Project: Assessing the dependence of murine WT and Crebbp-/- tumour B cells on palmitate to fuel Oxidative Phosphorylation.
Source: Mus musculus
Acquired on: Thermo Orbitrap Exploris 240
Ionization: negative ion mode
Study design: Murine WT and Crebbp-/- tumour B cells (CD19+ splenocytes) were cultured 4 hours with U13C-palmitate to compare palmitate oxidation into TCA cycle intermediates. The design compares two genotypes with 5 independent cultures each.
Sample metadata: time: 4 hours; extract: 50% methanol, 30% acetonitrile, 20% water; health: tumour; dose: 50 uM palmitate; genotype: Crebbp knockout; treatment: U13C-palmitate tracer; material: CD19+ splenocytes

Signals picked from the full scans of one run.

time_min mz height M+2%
14.95 417.855 1.7e5 -
14.95 449.843 1.4e5 -
14.95 409.867 1.4e5 -
14.95 503.824 1.2e5 -
14.95 323.883 1.1e5 -
14.95 389.870 9.9e4 -
14.95 462.849 9.2e4 -
14.95 555.807 8.8e4 -
14.95 548.817 7.6e4 -
14.95 355.873 7.3e4 -
14.95 375.869 6.3e4 -
14.95 482.829 6.0e4 -
14.95 333.899 5.9e4 -
14.95 399.870 5.3e4 -
14.95 373.885 5.1e4 -
14.95 476.837 4.4e4 -
14.97 450.841 1.4e5 -
14.97 495.834 1.1e5 -
14.97 523.820 1.1e5 -
14.97 588.794 1.1e5 -
14.97 556.806 9.3e4 -
14.97 609.788 9.0e4 -
14.97 670.755 8.4e4 -
14.97 384.876 8.1e4 -
14.97 442.853 8.0e4 -
14.97 419.866 7.6e4 -
14.97 576.802 7.4e4 -
14.97 662.770 7.4e4 -
14.97 621.796 6.6e4 -
14.97 629.784 6.1e4 -
14.97 620.783 5.9e4 -
14.97 860.701 5.8e4 -
14.97 386.881 5.7e4 -
14.97 577.802 5.6e4 -
14.97 591.803 4.7e4 -
14.97 542.809 4.2e4 -
14.97 673.765 4.2e4 -
14.97 821.718 3.9e4 -
14.98 505.834 9.0e4 -
14.98 715.753 7.7e4 -
14.98 644.785 5.9e4 -
14.98 608.789 5.4e4 -
14.98 568.813 5.0e4 -
14.98 736.748 5.0e4 -
14.98 681.435 4.7e4 -
14.98 735.749 4.4e4 -
14.98 485.838 4.0e4 -
15.00 98.025 5.0e5 -
15.00 89.024 3.7e5 -
15.00 630.785 1.0e5 -
15.00 661.771 8.7e4 -
15.00 694.758 8.5e4 -
15.00 747.740 7.7e4 -
15.00 538.820 7.1e4 -
15.00 682.766 6.3e4 -
15.00 714.754 5.7e4 -
15.00 366.884 5.6e4 -
15.00 773.402 5.2e4 -
15.00 808.724 5.1e4 -
15.00 702.759 4.9e4 -
15.00 820.717 4.1e4 -
15.00 667.437 3.9e4 -
15.00 87.027 3.7e4 -
15.00 853.705 3.7e4 -
15.01 641.776 1.1e5 -
15.01 515.831 9.7e4 -
15.01 822.721 7.5e4 -
15.01 768.735 5.5e4 -
15.03 800.723 6.6e4 -
15.03 680.769 4.2e4 -
15.05 696.777 2.2e5 -
15.05 115.004 8.4e4 -
15.06 99.009 6.7e4 -
15.06 747.088 4.8e4 -
15.06 110.072 4.3e4 -
15.09 73.030 5.7e5 -
15.09 754.417 2.5e5 -
15.09 91.637 1.6e5 -
15.09 239.060 4.3e4 -
15.11 294.891 1.6e5 -
15.11 725.108 1.3e5 -
15.11 124.040 9.9e4 -
15.11 74.962 7.1e4 -
15.12 752.767 2.8e5 -
15.12 895.368 2.0e5 -
15.12 860.381 1.7e5 -
15.12 100.988 1.5e5 -
15.12 100.217 1.3e5 -
15.12 200.957 1.2e5 -
15.12 332.901 9.3e4 -
15.12 760.430 8.5e4 -
15.12 184.962 7.5e4 -
15.12 402.883 7.3e4 -
15.14 838.056 6.1e5 -
15.14 719.263 4.6e5 -
15.14 400.849 3.4e5 -
15.14 772.245 2.8e5 -
15.14 188.934 2.6e5 -
15.14 852.719 2.5e5 -
15.14 181.009 2.4e5 -
15.14 400.844 1.8e5 -
15.14 208.954 1.7e5 -
15.14 830.737 1.6e5 -
15.14 399.884 1.4e5 -
15.14 266.929 1.3e5 -
15.14 71.014 1.2e5 -
15.14 100.004 6.0e4 -
15.15 124.002 3.5e5 -
15.15 633.294 3.2e5 -
15.15 580.312 3.1e5 -
15.15 719.095 2.7e5 -
15.15 142.982 1.8e5 -
15.15 732.427 1.7e5 -
15.15 816.083 1.7e5 -
15.15 93.001 1.6e5 -
15.15 730.785 1.6e5 -
15.15 708.772 1.3e5 -
15.15 301.006 1.2e5 -
15.15 97.027 1.1e5 -
15.17 560.316 6.6e5 -
15.17 754.082 6.6e5 -
15.17 789.404 6.3e5 -
15.17 877.707 6.3e5 -
15.17 81.046 6.0e5 -
15.17 767.413 5.9e5 -
15.17 310.935 5.6e5 -
15.17 758.753 4.9e5 -
15.17 334.883 4.0e5 -
15.17 162.964 3.6e5 -
15.17 704.106 3.5e5 -
15.17 293.920 3.0e5 -
15.17 303.909 3.0e5 -
15.17 780.762 3.0e5 -
15.17 810.071 3.0e5 -
15.17 683.773 2.8e5 -
15.17 226.929 2.2e5 -
15.17 800.771 2.2e5 -
15.17 825.060 2.1e5 -
15.17 168.962 2.1e5 -
15.17 83.724 2.1e5 -
15.17 736.797 2.0e5 -
15.17 808.755 1.9e5 -
15.17 803.070 1.9e5 -
15.17 790.072 1.8e5 -
15.17 897.704 1.7e5 -
15.17 374.890 1.6e5 -
15.17 747.424 1.6e5 -
15.17 761.254 1.4e5 -
15.17 392.855 1.2e5 -
15.17 110.216 1.1e5 -
15.17 559.800 9.5e4 -
15.17 348.912 9.1e4 -
15.18 389.877 6.6e5 -
15.18 246.942 6.3e5 -
15.18 613.298 5.9e5 -
15.18 813.734 4.5e5 -
15.18 568.833 4.1e5 -
15.18 663.806 3.9e5 -
15.18 711.433 3.7e5 -
15.18 746.755 3.5e5 -
15.18 256.927 3.3e5 -
15.18 710.118 3.3e5 -
15.18 758.779 3.0e5 -
15.18 747.788 3.0e5 -
15.18 822.753 2.9e5 -
15.18 315.402 2.8e5 -
15.18 164.978 2.7e5 -
15.18 335.398 2.6e5 -
15.18 689.451 2.6e5 -
15.18 694.806 2.5e5 -
15.18 74.025 2.5e5 -
15.18 655.289 2.4e5 -
15.18 652.815 2.2e5 -
15.18 91.040 2.2e5 -
15.18 296.919 2.2e5 -
15.18 462.868 2.2e5 -
15.18 845.392 2.1e5 -
15.18 838.725 2.0e5 -
15.18 180.926 2.0e5 -
15.18 803.245 1.9e5 -
15.18 73.726 1.9e5 -
15.18 246.898 1.8e5 -
15.18 227.948 1.8e5 -
15.18 527.330 1.7e5 -
15.18 253.927 1.6e5 -
15.18 84.991 1.6e5 -
15.18 352.945 1.6e5 -
15.18 326.930 1.6e5 -
15.18 522.863 1.4e5 -
15.18 622.316 1.3e5 -
15.18 844.076 1.3e5 -
15.18 644.298 1.2e5 -
15.18 250.940 1.2e5 -
15.18 91.971 1.0e5 -
15.18 450.842 9.2e4 -
15.18 86.972 8.7e4 -
15.18 321.908 8.6e4 -
15.18 82.085 8.3e4 -
15.20 696.780 7.3e5 -
15.20 844.719 7.0e5 -
15.20 666.280 6.3e5 -
15.20 621.815 5.8e5 -
15.20 760.752 5.5e5 -
15.20 579.824 5.2e5 -
15.20 632.806 5.1e5 -
15.20 732.092 4.9e5 -
15.20 716.788 4.8e5 -
15.20 356.904 4.8e5 -
15.20 685.788 4.8e5 -
15.20 739.258 4.7e5 -
15.20 769.770 3.9e5 -
15.20 526.841 3.8e5 -
15.20 91.637 3.6e5 -
15.20 190.955 3.6e5 -
15.20 674.797 3.6e5 -
15.20 431.868 3.5e5 -
15.20 738.113 3.5e5 -
15.20 182.989 3.3e5 -
15.20 187.955 3.1e5 -
15.20 739.427 2.8e5 -
15.20 100.218 2.8e5 -
15.20 408.883 2.7e5 -
15.20 82.975 2.6e5 -
15.20 482.871 2.6e5 -
15.20 811.761 2.4e5 -
15.20 610.824 2.4e5 -
15.20 833.743 2.2e5 -
15.20 886.726 2.1e5 -
15.20 79.863 2.1e5 -
15.20 823.410 2.0e5 -
15.20 82.974 2.0e5 -
15.20 291.895 2.0e5 -
15.20 282.940 1.9e5 -
15.20 708.272 1.8e5 -
15.20 760.095 1.8e5 -
15.20 495.841 1.8e5 -
15.20 754.751 1.8e5 -
15.20 420.864 1.8e5 -
15.20 792.240 1.6e5 -
15.20 183.984 1.5e5 -
15.20 286.890 1.4e5 -
15.20 661.449 1.4e5 -
15.20 873.712 1.4e5 -
15.20 580.325 1.2e5 -
15.20 454.876 1.2e5 -
15.20 150.962 1.2e5 -
15.20 352.862 1.1e5 -
15.20 70.311 1.1e5 -
15.20 76.198 1.0e5 -
15.20 168.973 1.0e5 -
15.20 468.855 9.8e4 -
15.20 135.045 7.3e4 -
15.22 707.770 7.2e5 -
15.22 228.939 6.5e5 -
15.22 643.797 6.4e5 -
15.22 242.948 6.0e5 -
15.22 749.761 5.9e5 -
15.22 376.907 5.3e5 -
15.22 860.047 4.3e5 -
15.22 416.899 3.7e5 -
15.22 855.725 3.6e5 -
15.22 864.717 3.3e5 -
15.22 136.983 2.9e5 -
15.22 359.891 2.8e5 -
15.22 100.002 2.6e5 -
15.22 537.832 2.5e5 -
15.22 825.227 2.5e5 -
15.22 388.887 2.4e5 -
15.22 387.878 2.4e5 -
15.22 789.738 2.4e5 -
15.22 154.994 2.3e5 -
15.22 454.352 2.3e5 -
15.22 228.941 2.2e5 -
15.22 362.891 2.1e5 -
15.22 99.006 2.0e5 -
15.22 402.883 1.8e5 -
15.22 878.209 1.8e5 -
15.22 789.780 1.8e5 -
15.22 73.976 1.7e5 -
15.22 473.859 1.5e5 -
15.22 268.963 1.5e5 -
15.22 750.262 1.5e5 -
15.22 803.404 1.4e5 -
15.22 277.925 1.3e5 -
15.22 860.715 1.2e5 -
15.22 171.960 1.1e5 -
15.22 228.884 1.1e5 -
15.22 165.058 1.1e5 -
15.22 719.429 1.1e5 -
15.22 269.958 1.1e5 -
15.22 210.012 1.1e5 -
15.22 773.433 1.0e5 -
15.22 96.977 8.9e4 -
15.22 508.847 8.8e4 -
15.22 753.102 7.8e4 -
15.22 586.817 7.7e4 -
15.22 303.903 6.3e4 -
15.23 724.773 4.4e5 -
15.23 686.276 4.2e5 -
15.23 866.716 3.4e5 -
15.23 682.125 2.6e5 -
15.23 717.446 2.3e5 -
15.23 648.118 2.0e5 -
15.23 782.076 1.9e5 -
15.23 795.416 1.9e5 -
15.23 354.892 1.8e5 -
15.23 705.797 1.7e5 -
15.23 602.307 1.6e5 -
15.23 702.791 1.4e5 -
15.23 767.748 1.4e5 -
15.23 344.877 1.1e5 -
15.23 220.966 1.0e5 -
15.23 364.873 1.0e5 -
15.23 486.854 1.0e5 -
15.25 228.926 7.7e5 -
15.25 98.025 5.7e5 -
15.25 162.956 4.5e5 -
15.25 400.854 4.4e5 -
15.25 334.885 3.8e5 -
15.25 294.895 3.4e5 -
15.25 188.935 3.3e5 -
15.25 817.398 2.7e5 -
15.25 727.779 2.2e5 -
15.25 102.990 2.1e5 -
15.25 845.223 1.9e5 -
15.25 692.782 1.9e5 -
15.25 71.011 1.8e5 -
15.25 507.334 1.5e5 -
15.25 165.973 1.4e5 -
15.25 760.428 1.3e5 -
15.25 184.962 8.1e4 -
15.25 503.824 7.1e4 -
15.26 873.378 3.6e5 -
15.26 115.001 2.7e5 -
15.26 838.391 1.7e5 -
15.26 825.393 1.6e5 -
15.26 720.765 1.2e5 -
15.26 81.991 9.1e4 -
15.26 158.944 8.8e4 -
15.26 332.901 7.1e4 -
15.28 162.999 2.2e5 -
15.28 788.088 2.1e5 -
15.28 676.112 1.7e5 -
15.29 100.988 1.4e5 -
15.29 836.749 9.7e4 -
15.31 116.929 3.9e5 -
15.31 874.045 9.7e4 -
15.31 668.785 9.3e4 -
15.31 156.943 7.6e4 -
15.31 272.019 7.6e4 -
15.31 773.433 7.0e4 -
15.31 505.834 5.6e4 -
15.31 180.958 4.9e4 -
15.32 130.061 6.9e4 -
15.34 104.054 4.5e4 -
15.35 682.124 9.1e4 -
15.35 580.813 6.9e4 -
15.37 91.022 6.0e5 -
15.37 843.382 1.0e5 -
15.37 752.079 6.0e4 -
15.37 538.820 5.5e4 -
15.38 724.086 1.2e5 -
15.38 688.764 1.2e5 -
15.38 794.729 1.1e5 -
15.38 808.059 1.0e5 -
15.38 737.417 1.0e5 -
15.38 830.050 9.4e4 -
15.38 759.407 8.9e4 -
15.40 620.783 4.0e5 -
15.40 673.766 3.2e5 -
15.40 726.748 2.9e5 -
15.40 693.761 2.4e5 -
15.40 779.730 2.0e5 -
15.40 746.742 2.0e5 -
15.40 587.797 1.9e5 -
15.40 662.774 1.7e5 -
15.40 832.713 1.6e5 -
15.40 461.837 1.3e5 -
15.40 799.725 1.3e5 -
15.40 821.721 1.0e5 -
15.40 609.792 1.0e5 -
15.40 768.737 9.6e4 -
15.40 715.756 8.8e4 -
15.40 704.765 8.3e4 -
15.40 534.815 7.0e4 -
15.40 757.747 6.7e4 -
15.40 651.783 5.8e4 -
15.40 621.285 5.7e4 -
15.40 885.694 5.6e4 -
15.40 694.264 4.8e4 -
15.41 408.855 7.6e5 -
15.41 375.869 6.0e5 -
15.41 840.699 4.6e5 -
15.41 734.735 3.4e5 -
15.41 567.801 2.8e5 -
15.41 640.779 2.4e5 -
15.41 595.784 1.5e5 -
15.41 754.729 1.4e5 -
15.41 186.104 1.0e5 -
15.41 342.883 1.0e5 -
